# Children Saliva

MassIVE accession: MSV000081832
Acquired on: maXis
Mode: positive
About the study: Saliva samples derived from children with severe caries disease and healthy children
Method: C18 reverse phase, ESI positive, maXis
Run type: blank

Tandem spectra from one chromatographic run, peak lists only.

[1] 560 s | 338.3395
productMz = { 321.3159, 322.3184, 303.3059, 156.1230, 226.2212, 176.1084, 279.3139, 294.1772, 81.0312, 94.0711, 277.1373, 167.1791, 221.2254, 297.3117, 251.2556, 223.2027 };
rel_int = { 100, 60, 49, 40, 31, 29, 29, 28, 27, 27, 24, 22, 22, 19, 13, 5 };

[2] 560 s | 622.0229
productMz = { 622.0287, 413.9898, 477.9978, 540.9844, 309.9449, 274.9330, 265.9461, 478.9893, 249.9190, 270.9391, 331.9646, 177.0844, 195.1142, 539.9745, 289.8990, 619.4309, 393.9846, 620.4468, 415.9574, 351.9589, 371.9710, 250.9150 };
rel_int = { 100, 25, 21, 18, 14, 14, 12, 11, 11, 11, 11, 10, 9, 9, 9, 9, 8, 8, 8, 7, 7, 6 };

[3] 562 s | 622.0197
productMz = { 539.9749, 179.1963, 329.9749, 282.3074, 332.3332, 270.9035, 540.0159, 254.9241, 230.9930, 331.9458, 579.5312, 243.9377, 559.0194, 618.4147, 199.0100, 393.9622, 619.3501, 478.9756, 249.0394, 519.9713, 540.0654, 276.1007 };
rel_int = { 100, 96, 83, 80, 64, 62, 61, 59, 58, 52, 52, 50, 49, 47, 42, 39, 39, 38, 22, 22, 22, 19 };

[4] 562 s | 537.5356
productMz = { 282.2719, 282.3168, 299.3026, 283.2887, 283.2554, 490.7534, 299.2608, 535.3904, 281.2986, 355.0358, 191.1888, 489.8255, 503.8824, 281.2893, 329.2980, 409.7886, 535.4422, 471.7410, 284.2499, 282.2188, 223.0618 };
rel_int = { 100, 51, 46, 40, 38, 37, 30, 30, 29, 29, 28, 26, 26, 23, 22, 22, 17, 15, 10, 7, 5 };

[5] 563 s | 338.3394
productMz = { 338.3348, 198.1790, 114.0773, 336.1797, 100.0694, 336.2460, 97.0977, 176.1210, 268.2479, 235.1162, 321.3033, 283.2759, 217.0612, 125.1274, 111.1073, 275.1884, 240.1412, 279.3161, 240.2292 };
rel_int = { 100, 17, 10, 9, 9, 8, 8, 8, 7, 7, 7, 7, 6, 6, 5, 5, 5, 3, 2 };

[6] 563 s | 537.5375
productMz = { 282.2749, 537.5296, 281.2993, 299.2958, 395.3287, 475.8660, 471.8010, 433.0604, 300.3112, 450.2935, 283.2871, 281.7556 };
rel_int = { 100, 74, 26, 25, 10, 10, 9, 8, 6, 6, 6, 5 };

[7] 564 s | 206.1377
productMz = { 206.1412, 189.0435, 165.1159, 170.1140, 163.1534, 149.0716, 135.0508, 165.9666, 189.1104, 160.0846, 166.0936 };
rel_int = { 100, 23, 20, 20, 17, 15, 15, 15, 14, 13, 4 };

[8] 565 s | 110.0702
productMz = { 110.0706, 109.0763 };
rel_int = { 100, 29 };

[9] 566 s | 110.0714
productMz = { 110.0694, 100.9440 };
rel_int = { 100, 11 };

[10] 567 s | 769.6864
productMz = { 230.9997, 252.0028, 451.2569, 220.0123, 178.9928, 267.0751, 229.0134, 243.1225, 194.9896, 196.9710, 767.7963, 495.3294, 766.6935, 503.3020, 196.9971, 164.9743, 766.7574, 194.9599, 281.1007, 212.9998, 767.1649, 711.5493 };
rel_int = { 100, 89, 79, 71, 68, 68, 67, 63, 59, 58, 54, 50, 46, 46, 45, 44, 43, 42, 42, 41, 41, 39 };

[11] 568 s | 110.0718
productMz = { 110.0716, 108.5122, 98.9490, 99.5108 };
rel_int = { 100, 11, 7, 3 };

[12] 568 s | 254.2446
productMz = { 254.2464, 114.0880, 213.1487, 115.9727, 83.0807, 195.2047, 193.1656, 212.2386 };
rel_int = { 100, 20, 20, 19, 17, 15, 14, 9 };

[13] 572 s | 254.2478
productMz = { 254.2504, 85.0646, 224.0571, 97.0938, 133.0982, 153.1272, 212.2370, 213.2410 };
rel_int = { 100, 14, 13, 13, 11, 11, 10, 9 };

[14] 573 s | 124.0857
productMz = { 124.0836, 123.0886, 124.0286, 123.9688, 123.0639 };
rel_int = { 100, 11, 5, 3, 2 };

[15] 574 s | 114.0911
productMz = { 114.0919, 113.1022, 114.0676, 113.0783 };
rel_int = { 100, 28, 21, 17 };

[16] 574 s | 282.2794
productMz = { 241.2680, 280.2431, 280.2602, 111.1159, 252.2187, 170.0904 };
rel_int = { 100, 80, 80, 72, 49, 39 };

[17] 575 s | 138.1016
productMz = { 138.1033, 79.0248 };
rel_int = { 100, 24 };

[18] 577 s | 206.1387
productMz = { 165.1168, 170.1177, 164.0817 };
rel_int = { 100, 67, 17 };

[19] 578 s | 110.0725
productMz = { 110.0719, 109.0726 };
rel_int = { 100, 5 };

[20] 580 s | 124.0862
productMz = { 124.0874, 123.0916, 124.0484, 123.9751, 123.0502 };
rel_int = { 100, 13, 4, 3, 2 };

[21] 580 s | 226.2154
productMz = { 226.2174, 179.9778, 114.1175, 215.0091, 166.1957 };
rel_int = { 100, 25, 19, 11, 6 };

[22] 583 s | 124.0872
productMz = { 124.0851, 96.0794, 105.9512 };
rel_int = { 100, 3, 1 };

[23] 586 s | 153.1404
productMz = { 153.1392, 94.0619, 110.0747, 112.0836 };
rel_int = { 100, 11, 9, 8 };

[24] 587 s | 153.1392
productMz = { 153.1390, 152.0835, 152.1172, 152.1437, 153.0791 };
rel_int = { 100, 48, 23, 12, 5 };

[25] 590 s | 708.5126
productMz = { 708.5118, 663.4606, 607.3979, 383.1380, 439.1672, 90.9747, 115.0784, 675.6728, 552.3340, 495.2670, 439.2086, 663.5269, 553.3513, 665.4543, 705.8167, 582.0106, 551.3226, 704.7683, 649.3475, 664.4432, 327.0699, 496.2648 };
rel_int = { 100, 38, 19, 18, 17, 17, 16, 14, 14, 14, 13, 13, 12, 12, 11, 11, 11, 9, 8, 8, 7, 6 };

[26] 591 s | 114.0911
productMz = { 114.0902, 97.0669 };
rel_int = { 100, 19 };

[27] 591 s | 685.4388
productMz = { 438.9290 };
rel_int = { 100 };

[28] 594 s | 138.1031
productMz = { 138.1048, 121.0765, 80.9520 };
rel_int = { 100, 10, 9 };

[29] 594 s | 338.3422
productMz = { 338.3387, 109.0989, 165.1099, 215.0093, 302.2453, 321.3055, 237.0739, 181.1957, 263.1518, 336.2410, 322.3203, 226.2121, 101.0781 };
rel_int = { 100, 28, 22, 22, 21, 16, 15, 14, 13, 13, 11, 11, 10 };

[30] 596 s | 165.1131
productMz = { 165.1099, 148.0883, 125.0791, 124.0917, 130.9614, 80.9461, 80.9592, 149.0784, 123.0465, 147.0912, 107.0585, 126.9333 };
rel_int = { 100, 28, 13, 13, 8, 7, 6, 6, 6, 5, 4, 2 };

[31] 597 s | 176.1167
productMz = { 176.1153, 118.0598, 158.0656, 91.0555, 162.0939, 159.0933, 160.0713 };
rel_int = { 100, 17, 13, 13, 12, 11, 7 };

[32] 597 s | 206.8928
productMz = { 148.0538, 150.0752, 164.1207, 166.1312, 179.1341, 189.0771, 165.1147, 137.0903, 164.1460, 166.1085, 205.1052 };
rel_int = { 100, 99, 94, 87, 75, 74, 72, 71, 68, 67, 53 };

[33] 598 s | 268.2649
productMz = { 84.9583, 250.9016, 156.8918, 207.2112, 227.2522, 243.9326, 229.0358, 247.0354, 232.8634, 264.2900, 180.1433 };
rel_int = { 100, 72, 67, 67, 64, 64, 60, 58, 52, 18, 16 };

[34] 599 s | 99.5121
productMz = { 88.0039, 97.0101, 98.0061, 83.9986, 89.0020, 74.9375, 87.0048, 77.9964, 84.9945, 79.0022, 93.0004, 95.9481 };
rel_int = { 100, 80, 50, 18, 16, 9, 8, 6, 5, 5, 5, 4 };

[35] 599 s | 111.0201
productMz = { 111.0192, 100.0112, 109.0167, 87.0039, 97.0087, 99.0117, 88.0028, 89.0012, 90.0085, 98.0071, 91.0037, 101.0104, 78.9979, 96.0087, 106.0150, 98.9602, 92.0064, 90.9488, 77.9947, 88.0244 };
rel_int = { 100, 43, 25, 25, 21, 21, 20, 15, 12, 10, 9, 7, 7, 7, 6, 6, 4, 3, 3, 3 };

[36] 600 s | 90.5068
productMz = { 88.0043, 87.0044, 78.9991, 82.9948, 83.9971, 84.9975, 79.9990, 77.9939, 89.0015 };
rel_int = { 100, 69, 20, 11, 10, 9, 9, 9, 6 };

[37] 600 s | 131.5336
productMz = { 110.0160, 111.0204, 112.0167, 79.0001, 100.0118, 120.0155, 102.9594, 113.9626, 115.9624, 90.9412, 99.0145, 122.0211, 121.9593, 104.0059, 124.9639, 118.9680, 122.9619 };
rel_int = { 100, 77, 71, 49, 36, 36, 35, 32, 32, 32, 30, 30, 29, 28, 23, 19, 16 };
